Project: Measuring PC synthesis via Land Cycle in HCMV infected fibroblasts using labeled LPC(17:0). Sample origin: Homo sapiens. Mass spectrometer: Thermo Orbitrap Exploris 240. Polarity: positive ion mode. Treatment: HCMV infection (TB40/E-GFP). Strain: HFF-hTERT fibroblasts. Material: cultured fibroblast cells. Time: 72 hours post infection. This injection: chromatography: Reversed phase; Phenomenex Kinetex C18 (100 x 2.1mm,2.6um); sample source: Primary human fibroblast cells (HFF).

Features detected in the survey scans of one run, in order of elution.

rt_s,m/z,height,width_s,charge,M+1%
397,962.669,4.5e5,4,1,59
397,938.669,4.0e5,5,1,60
397,818.590,3.7e5,9,1,47
397,823.547,2.2e5,8,-,-
397,469.365,2.2e5,4,1,38
397,803.598,2.1e5,8,-,-
397,528.406,1.5e5,13,-,-
397,830.590,1.4e5,6,1,60
397,1744.069,1.4e5,4,1,102
397,1766.051,1.1e5,4,1,84
397,666.603,9.8e4,4,-,-
398,859.606,1.1e6,5,1,49
398,881.513,6.3e5,5,1,55
398,842.580,5.4e5,6,1,38
398,865.569,3.4e5,14,-,-
398,875.498,2.2e5,6,1,50
398,899.501,2.1e5,4,1,73
398,1721.078,1.3e5,3,1,80
398,973.501,1.2e5,4,-,-
398,771.498,1.2e5,4,-,-
398,943.483,1.1e5,4,-,-
398,608.488,1.1e5,4,-,-
398,1733.075,9.2e4,4,1,84
398,916.591,6.7e5,6,1,68
398,378.313,3.7e5,6,1,23
398,401.279,2.9e5,8,1,36
398,639.536,2.1e5,8,-,-
398,921.623,1.4e5,4,-,-
399,480.418,4.2e5,6,1,30
399,396.324,2.0e5,5,-,-
399,1438.878,9.8e4,3,-,-
400,921.546,3.1e5,6,1,75
400,738.552,3.0e5,7,1,53
400,749.515,4.0e5,12,1,28
400,676.528,3.7e5,13,-,-
400,506.406,1.7e5,4,-,-
400,1210.786,1.6e5,5,-,-
400,414.269,1.0e5,6,-,-
401,688.491,3.6e5,12,-,-
401,790.595,2.2e5,8,-,-
401,753.546,5.6e5,12,-,-
401,770.494,3.6e5,12,-,-
401,327.289,3.5e5,5,-,-
401,806.590,3.1e5,6,1,70
401,766.539,2.1e5,8,-,-
401,789.564,1.8e5,3,-,-
401,824.549,1.3e5,8,-,-
402,357.013,1.2e6,5,1,34
402,754.539,8.6e5,11,-,-
402,748.512,8.6e5,15,-,-
402,528.498,8.3e5,10,1,34
402,489.146,8.1e5,4,1,41
402,371.065,6.8e5,4,1,37
402,354.373,6.6e5,4,1,23
402,907.529,4.9e5,6,1,66
402,447.099,4.1e5,4,1,36
402,638.535,3.8e5,3,-,-
402,750.564,3.8e5,8,-,-
402,773.530,3.7e5,4,-,-
402,524.540,3.6e5,4,-,-
402,355.070,3.3e5,4,-,-
402,864.641,3.2e5,4,-,-
402,241.038,3.0e5,3,-,-
402,811.546,2.8e5,4,1,71
402,427.295,2.8e5,6,-,-
402,751.546,2.4e5,4,-,-
402,357.049,2.4e5,4,-,-
402,795.626,2.2e5,10,-,-
402,761.220,2.0e5,57,-,-
402,423.343,1.9e5,6,-,-
402,764.579,1.8e5,16,-,-
402,385.044,1.8e5,3,-,-
402,363.022,1.7e5,3,-,-
402,299.062,1.7e5,11,-,-
402,489.225,1.6e5,13,-,-
402,764.520,1.6e5,11,-,-
402,620.565,1.5e5,4,-,-
402,920.532,1.4e5,8,-,-
402,341.305,1.4e5,11,-,-
402,901.514,1.3e5,6,-,-
403,401.075,1.1e6,4,1,31
403,466.140,9.1e5,4,1,22
403,433.082,7.2e5,4,1,20
403,342.997,6.0e5,4,1,21
403,225.043,5.8e5,4,-,-
403,324.986,5.5e5,4,-,-
403,886.625,4.4e5,8,1,40
403,449.114,3.7e5,4,-,-
403,227.022,3.3e5,4,-,-
403,461.115,2.9e5,4,-,-
403,562.412,2.3e5,6,-,-
403,344.976,2.1e5,4,-,-
403,399.060,1.7e5,3,-,-
403,884.682,1.7e5,6,-,-
403,791.597,1.7e5,6,-,-
403,814.598,1.5e5,4,-,-
403,223.027,1.4e5,3,-,-
403,326.966,1.2e5,3,-,-
403,923.548,1.0e5,11,-,-
403,752.579,9.1e4,6,-,-
